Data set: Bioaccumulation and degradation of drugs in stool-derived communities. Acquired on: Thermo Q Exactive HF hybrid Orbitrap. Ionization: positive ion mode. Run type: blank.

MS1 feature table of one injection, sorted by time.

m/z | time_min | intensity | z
290.160 | 0.79 | 7.9e4 | -
127.087 | 0.79 | 7.7e4 | -
244.191 | 0.79 | 7.3e4 | -
117.066 | 0.79 | 7.0e4 | -
216.138 | 0.79 | 6.3e4 | -
298.053 | 0.80 | 6.6e5 | -
339.080 | 0.80 | 4.0e5 | -
325.065 | 0.80 | 1.9e5 | -
299.048 | 0.80 | 1.7e5 | -
316.019 | 0.80 | 1.5e5 | -
541.041 | 0.80 | 1.2e5 | -
294.206 | 0.80 | 9.9e4 | -
137.998 | 0.80 | 8.5e4 | -
206.190 | 0.80 | 8.0e4 | -
99.081 | 0.80 | 7.8e4 | -
325.201 | 0.80 | 7.0e4 | -
285.022 | 0.80 | 7.6e5 | 1
450.066 | 0.80 | 5.2e5 | 2
661.115 | 0.80 | 4.7e5 | 1
523.031 | 0.80 | 3.4e5 | 1
307.003 | 0.80 | 2.9e5 | -
340.075 | 0.80 | 2.7e5 | -
445.087 | 0.80 | 2.6e5 | -
319.074 | 0.80 | 2.6e5 | -
421.110 | 0.80 | 2.2e5 | -
260.125 | 0.80 | 2.2e5 | -
277.079 | 0.80 | 2.2e5 | -
464.132 | 0.80 | 2.2e5 | -
278.047 | 0.80 | 1.9e5 | -
385.074 | 0.80 | 1.9e5 | -
422.099 | 0.80 | 1.3e5 | -
182.962 | 0.80 | 1.2e5 | -
172.153 | 0.80 | 1.2e5 | -
702.140 | 0.80 | 1.0e5 | -
438.981 | 0.80 | 9.4e4 | -
279.080 | 0.80 | 8.6e4 | -
429.405 | 0.80 | 8.4e4 | -
564.057 | 0.81 | 2.2e5 | -
125.082 | 0.81 | 2.1e5 | -
182.998 | 0.81 | 2.1e5 | -
250.129 | 0.81 | 1.6e5 | -
279.046 | 0.81 | 1.0e5 | -
279.037 | 0.81 | 1.0e5 | -
184.091 | 0.81 | 9.8e4 | -
311.185 | 0.81 | 9.4e4 | -
246.243 | 0.81 | 8.1e4 | -
328.064 | 0.81 | 8.0e4 | -
203.126 | 0.81 | 8.0e4 | -
388.342 | 0.81 | 6.9e4 | -
154.086 | 0.81 | 6.9e4 | -
79.034 | 0.81 | 6.0e4 | -
77.039 | 0.82 | 1.4e5 | -
329.175 | 0.82 | 1.3e5 | -
212.118 | 0.82 | 1.3e5 | -
286.892 | 0.82 | 1.1e5 | -
167.107 | 0.82 | 9.8e4 | -
144.066 | 0.82 | 6.8e4 | -
196.156 | 0.82 | 6.1e4 | -
274.274 | 0.82 | 3.4e5 | -
288.290 | 0.82 | 2.8e5 | -
214.101 | 0.82 | 1.6e5 | -
452.934 | 0.82 | 1.4e5 | -
111.522 | 0.82 | 1.1e5 | -
224.996 | 0.82 | 8.4e4 | -
214.071 | 0.82 | 8.2e4 | -
502.882 | 0.83 | 3.2e5 | -
415.944 | 0.83 | 1.7e5 | -
122.071 | 0.83 | 1.1e5 | -
400.845 | 0.83 | 1.0e5 | -
95.061 | 0.83 | 7.0e4 | -
219.174 | 0.84 | 2.3e5 | -
215.139 | 0.84 | 8.4e4 | -
121.101 | 0.84 | 6.9e4 | -
82.228 | 0.84 | 5.3e4 | -
242.011 | 0.84 | 4.0e5 | -
223.053 | 0.84 | 1.1e5 | -
304.892 | 0.84 | 9.4e4 | -
163.098 | 0.84 | 9.1e4 | -
102.133 | 0.84 | 6.8e4 | -
487.866 | 0.84 | 5.9e4 | -
110.522 | 0.85 | 3.7e5 | -
77.039 | 0.85 | 1.4e5 | -
300.921 | 0.85 | 1.3e5 | -
300.897 | 0.85 | 6.9e4 | -
163.965 | 0.85 | 5.4e4 | -
182.979 | 0.86 | 6.7e5 | -
182.942 | 0.86 | 2.0e5 | -
387.941 | 0.86 | 1.5e5 | -
180.102 | 0.86 | 1.1e5 | -
80.021 | 0.86 | 6.9e4 | -
183.984 | 0.86 | 2.1e5 | -
125.082 | 0.86 | 1.9e5 | -
184.989 | 0.86 | 1.7e5 | -
364.798 | 0.86 | 9.0e4 | -
309.895 | 0.86 | 6.9e4 | -
505.749 | 0.87 | 1.0e5 | -
255.006 | 0.87 | 1.0e5 | -
331.896 | 0.87 | 8.3e4 | -
330.009 | 0.87 | 7.5e4 | -
407.823 | 0.88 | 2.3e5 | -
